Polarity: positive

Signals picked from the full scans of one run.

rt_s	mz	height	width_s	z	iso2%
976	634.628	3.1e1	14	-	-
976	574.529	2.2e1	8	-	-
976	678.680	1.4e1	6	-	-
976	687.645	1.1e1	5	-	-
976	526.530	2.2e1	5	-	-
976	508.486	1.8e1	7	-	-
976	637.626	1.8e1	5	-	-
977	359.240	1.5e1	7	-	-
977	706.710	1.1e1	4	-	-
977	566.568	5.0e1	8	-	-
977	534.512	2.0e1	3	-	-
977	100.015	1.2e1	5	-	-
977	545.476	1.0e1	4	-	-
978	579.576	2.5e1	6	-	-
978	223.993	2.4e1	5	-	-
978	540.550	2.3e1	3	-	-
978	102.078	1.5e1	6	-	-
978	284.914	1.3e1	5	-	-
978	600.551	2.3e1	5	-	-
978	512.509	2.3e1	4	-	-
979	552.547	4.0e1	9	-	-
979	522.492	2.6e1	7	-	-
979	630.584	2.2e1	5	-	-
979	145.956	2.0e1	6	-	-
979	581.586	1.9e1	3	-	-
979	393.295	1.1e1	4	-	-
979	524.517	3.0e1	4	-	-
979	602.556	2.9e1	9	-	-
980	537.516	1.4e1	6	-	-
980	692.685	1.4e1	9	-	-
980	643.609	1.3e1	5	-	-
980	146.983	4.7e1	14	-	-
980	564.553	3.4e1	8	-	-
980	646.635	3.1e1	6	-	-
980	590.565	2.8e1	9	-	-
980	528.571	1.1e1	6	-	-
981	143.964	3.7e1	3	-	-
981	588.540	2.5e1	6	-	-
981	536.524	2.3e1	6	-	-
981	546.505	1.7e1	6	-	-
981	621.608	1.6e1	8	-	-
981	656.610	1.4e1	3	-	-
981	550.532	3.5e1	5	-	-
981	102.129	3.4e1	15	-	-
981	568.565	3.4e1	4	-	-
981	636.625	3.1e1	5	-	-
981	600.561	1.7e1	8	-	-
981	284.910	1.3e1	4	-	-
982	182.194	2.2e1	13	-	-
982	149.025	1.6e1	10	-	-
982	229.141	1.3e1	5	-	-
982	694.687	1.2e1	3	-	-
983	338.349	5.2e1	5	-	-
983	578.565	4.3e1	12	-	-
983	650.651	2.5e1	2	-	-
983	510.504	2.4e1	4	-	-
983	588.551	2.4e1	2	-	-
983	575.429	1.4e1	5	-	-
983	100.011	1.3e1	6	-	-
983	584.529	1.2e1	3	-	-
983	111.519	2.7e1	7	-	-
983	700.663	1.3e1	3	-	-
983	480.458	1.1e1	4	-	-
983	113.014	1.1e1	4	-	-
983	519.460	9.1e0	4	-	-
984	548.519	2.3e1	6	-	-
984	563.531	2.0e1	4	-	-
984	570.469	1.5e1	3	-	-
984	110.022	1.5e1	4	-	-
984	228.192	9.1e0	6	-	-
984	604.573	3.5e1	13	-	-
984	554.569	3.4e1	3	-	-
984	582.598	3.1e1	6	-	-
984	562.535	2.9e1	7	-	-
984	636.649	2.7e1	5	-	-
984	105.955	1.4e1	10	-	-
984	365.107	1.4e1	4	-	-
985	139.987	4.0e1	9	-	-
985	143.961	3.5e1	7	-	-
985	622.627	2.9e1	4	-	-
985	567.559	2.6e1	2	-	-
985	607.591	2.2e1	4	-	-
985	595.613	2.0e1	5	-	-
985	338.341	5.1e1	15	-	-
985	594.587	3.8e1	3	-	-
985	336.328	2.8e1	3	-	-
985	560.518	1.5e1	9	-	-
985	147.933	1.2e1	5	-	-
985	583.611	1.2e1	5	-	-
986	141.959	4.8e1	5	-	-
986	564.544	3.4e1	4	-	-
986	622.638	3.3e1	8	-	-
986	103.958	2.6e1	17	-	-
986	536.516	2.5e1	5	-	-
986	487.363	1.8e1	4	-	-
986	145.957	1.8e1	4	-	-
986	582.586	3.1e1	3	-	-
986	672.620	1.4e1	5	-	-
986	506.480	1.1e1	3	-	-
986	257.137	1.0e1	4	-	-
987	662.659	2.4e1	4	-	-
987	113.019	1.2e1	5	-	-
987	102.095	1.1e1	7	-	-
987	646.626	2.3e1	3	-	-
987	660.645	2.0e1	10	-	-
987	619.599	1.3e1	3	-	-
988	182.189	2.6e1	4	-	-
988	540.555	2.5e1	9	-	-
988	576.554	2.5e1	5	-	-
988	406.333	2.4e1	3	-	-
988	284.929	1.0e1	4	-	-
988	550.531	3.7e1	3	-	-
988	606.594	3.3e1	6	-	-
988	103.959	2.5e1	7	-	-
988	632.610	2.3e1	3	-	-
988	715.193	1.2e1	7	-	-
988	170.099	1.0e1	4	-	-
989	624.205	3.4e1	5	-	-
989	608.608	3.4e1	8	-	-
989	110.019	1.5e1	8	-	-
989	392.335	1.0e1	4	-	-
989	568.584	2.8e1	4	-	-
989	607.604	2.1e1	6	-	-
990	540.541	2.1e1	6	-	-
990	652.679	1.5e1	5	-	-
990	147.936	1.1e1	4	-	-
990	284.918	1.0e1	5	-	-
990	140.963	9.1e0	5	-	-
990	273.169	3.3e1	6	-	-
990	124.088	1.6e1	10	-	-
990	374.300	1.1e1	5	-	-
990	708.694	8.1e0	5	-	-
991	639.220	1.9e1	4	-	-
991	609.627	1.7e1	4	-	-
991	520.482	1.5e1	5	-	-
991	100.009	8.1e0	6	-	-
991	624.192	3.5e1	5	-	-
991	636.634	2.6e1	5	-	-
991	217.104	2.3e1	13	-	-
991	553.550	2.1e1	3	-	-
991	491.441	1.0e1	5	-	-
991	149.027	9.1e0	4	-	-
992	637.662	1.4e1	4	-	-
992	223.995	1.2e1	3	-	-
992	562.529	2.7e1	6	-	-
992	634.618	2.4e1	4	-	-
992	243.891	2.0e1	5	-	-
992	443.329	1.7e1	5	-	-
992	686.635	1.1e1	4	-	-
992	532.468	9.4e0	5	-	-
993	564.548	3.4e1	7	-	-
993	648.643	2.8e1	6	-	-
993	633.622	2.2e1	5	-	-
993	157.085	1.6e1	2	-	-
993	111.519	1.5e1	4	-	-
993	453.783	1.2e1	7	-	-
993	482.473	1.1e1	6	-	-
993	606.603	3.3e1	4	-	-
993	632.618	2.4e1	4	-	-
993	603.564	1.6e1	7	-	-
993	651.653	1.1e1	4	-	-
993	571.492	9.1e0	4	-	-
994	184.986	2.8e1	4	-	-
994	636.652	2.6e1	5	-	-
994	496.471	1.5e1	3	-	-
994	581.581	1.4e1	5	-	-
994	594.609	3.7e1	7	-	-
994	103.956	2.8e1	6	-	-
994	590.565	2.4e1	6	-	-
994	567.550	2.1e1	7	-	-
994	605.585	2.0e1	3	-	-
994	525.521	1.7e1	6	-	-
994	572.513	1.7e1	8	-	-
994	588.549	1.6e1	5	-	-
995	112.088	1.8e1	6	-	-
995	638.653	1.7e1	3	-	-
995	509.475	1.3e1	9	-	-
995	141.961	3.8e1	6	-	-
995	413.278	3.0e1	5	-	-
995	524.506	2.3e1	5	-	-
995	678.678	1.5e1	5	-	-
995	560.527	1.3e1	4	-	-
995	359.237	1.3e1	4	-	-
996	622.626	2.7e1	5	-	-
996	393.307	1.0e1	4	-	-
996	545.482	9.1e0	6	-	-
996	646.610	2.3e1	6	-	-
996	630.594	1.6e1	5	-	-
997	662.654	1.9e1	4	-	-
997	537.505	1.5e1	6	-	-
997	570.491	1.3e1	5	-	-
997	546.491	1.2e1	4	-	-
997	170.096	1.0e1	5	-	-
997	139.986	2.4e1	4	-	-
997	215.124	1.6e1	3	-	-
997	637.628	1.5e1	7	-	-
998	592.580	3.2e1	7	-	-
998	618.590	3.1e1	2	-	-
998	650.655	2.0e1	6	-	-
998	147.933	1.0e1	6	-	-
